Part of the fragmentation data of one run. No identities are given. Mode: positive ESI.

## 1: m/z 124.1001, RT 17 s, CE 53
59.0681 239
77.0912 999
80.9934 185
83.9527 200
92.0034 253
106.0162 211

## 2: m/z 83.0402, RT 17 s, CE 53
71.6448 999
74.7466 967

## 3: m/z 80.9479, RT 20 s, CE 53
53.9979 464
54.0342 999

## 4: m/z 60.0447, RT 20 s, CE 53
51.1953 999

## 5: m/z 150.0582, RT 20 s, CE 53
56.0499 750
61.0109 787
65.9271 602
92.0025 999
102.1377 689
128.8243 682

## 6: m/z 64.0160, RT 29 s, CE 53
52.3501 621
55.9450 584
64.0183 999

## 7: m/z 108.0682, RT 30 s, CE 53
62.9998 999
66.0338 436
85.9950 456
100.1339 470

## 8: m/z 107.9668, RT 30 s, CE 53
62.9998 999
67.0418 415

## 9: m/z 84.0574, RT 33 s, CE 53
53.0027 248
56.0498 999
61.9802 319
64.0830 282

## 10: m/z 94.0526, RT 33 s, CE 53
52.0187 999
53.2870 487
53.3869 442
58.6519 470
58.7958 486
71.7996 510

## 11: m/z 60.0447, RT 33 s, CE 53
60.0448 100
60.0811 999

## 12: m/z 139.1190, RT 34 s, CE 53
92.0032 595
92.1103 999
93.0441 451
98.0602 736
102.0288 376
121.0397 932

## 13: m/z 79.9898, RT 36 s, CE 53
62.9719 948
70.7798 999
75.5578 904

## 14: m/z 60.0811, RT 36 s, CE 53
60.0447 100
60.0811 999

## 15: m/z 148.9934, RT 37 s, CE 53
52.3303 835
65.5153 913
72.1573 999
75.3775 956
89.2471 925

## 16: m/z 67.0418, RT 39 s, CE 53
61.7554 999

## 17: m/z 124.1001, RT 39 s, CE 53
54.9881 169
59.0680 231
77.0913 999
92.0029 745
97.9498 191

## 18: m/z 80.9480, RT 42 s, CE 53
53.9979 425
54.0343 999

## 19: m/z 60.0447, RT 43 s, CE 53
50.8123 999

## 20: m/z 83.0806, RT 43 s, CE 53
54.7382 836
56.5096 999
73.1804 965

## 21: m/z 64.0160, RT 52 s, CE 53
50.1744 580
52.8361 495
64.0183 999

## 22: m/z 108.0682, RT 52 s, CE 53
62.9998 476
72.0810 147
86.9093 166
92.0034 999

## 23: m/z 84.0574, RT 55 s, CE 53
53.0027 358
56.0498 999

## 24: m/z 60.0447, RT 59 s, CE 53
60.0448 124
60.0812 999

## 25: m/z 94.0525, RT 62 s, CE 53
52.0186 999
52.7703 475
55.1819 504
56.5261 454
65.0976 488
66.1599 605
70.5236 534

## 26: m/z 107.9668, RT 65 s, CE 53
62.9998 999
92.0009 492

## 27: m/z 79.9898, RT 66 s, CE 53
53.2877 799
54.2273 740
65.0397 797
68.1356 999
71.6799 819
72.1968 899
73.7669 857

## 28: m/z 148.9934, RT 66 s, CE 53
54.9954 517
55.9520 442
86.9147 468
92.0030 999
141.1281 547

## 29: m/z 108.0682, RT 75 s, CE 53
61.0902 310
62.9998 999

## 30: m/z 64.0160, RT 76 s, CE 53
50.7548 999

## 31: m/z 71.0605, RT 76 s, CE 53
54.0231 403
63.4327 396
69.5403 435
71.0606 999

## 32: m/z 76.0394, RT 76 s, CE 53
51.7190 240
57.4989 295
58.0653 999
58.5416 266
69.1081 312
70.3214 281
71.9394 325
74.3655 255

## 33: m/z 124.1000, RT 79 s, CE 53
59.0679 393
60.9992 143
77.0912 999

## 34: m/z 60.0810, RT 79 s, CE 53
60.0447 37
60.0811 999

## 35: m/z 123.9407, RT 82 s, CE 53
59.0681 246
77.0914 999
83.0602 210
91.1268 190

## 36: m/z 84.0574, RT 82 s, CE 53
56.0499 999
75.2057 490

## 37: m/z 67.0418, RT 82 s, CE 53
54.8302 999
57.8289 937
59.4730 930
65.4228 912

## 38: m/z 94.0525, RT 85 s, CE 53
52.0186 999
71.6039 465
74.2000 606
80.6842 517
86.2854 596
92.0054 818

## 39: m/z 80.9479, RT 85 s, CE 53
53.9979 559
54.0343 999

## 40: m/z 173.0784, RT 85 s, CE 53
69.0699 58
86.0965 999
132.1021 233
173.0787 181

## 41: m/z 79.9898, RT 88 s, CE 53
51.0617 999
64.1988 986
64.3199 992

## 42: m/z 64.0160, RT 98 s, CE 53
55.3053 740
64.0184 999

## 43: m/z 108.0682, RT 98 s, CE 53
52.8927 358
58.0567 463
62.9998 999
76.0772 468

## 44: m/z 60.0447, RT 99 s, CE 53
60.0447 117
60.0811 999

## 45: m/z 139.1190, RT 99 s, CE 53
52.9543 211
92.1104 999
98.0602 738
121.0401 668

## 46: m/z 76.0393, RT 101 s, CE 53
51.3359 398
58.0654 999
62.2079 510
63.2754 380
64.6370 496
65.9124 399
70.5905 412

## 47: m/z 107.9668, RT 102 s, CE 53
62.9998 639
92.0026 999

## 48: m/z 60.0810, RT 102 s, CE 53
60.0447 114
60.0811 999

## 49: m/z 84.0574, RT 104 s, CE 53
56.0499 999
58.1091 475
60.8120 524
81.6765 516

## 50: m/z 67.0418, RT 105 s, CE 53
50.4706 999

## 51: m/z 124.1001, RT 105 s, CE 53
59.0681 280
77.0912 999
92.0045 251
106.0651 248

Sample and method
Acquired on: Thermo Q Exactive Orbitrap
Run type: blank
Dataset: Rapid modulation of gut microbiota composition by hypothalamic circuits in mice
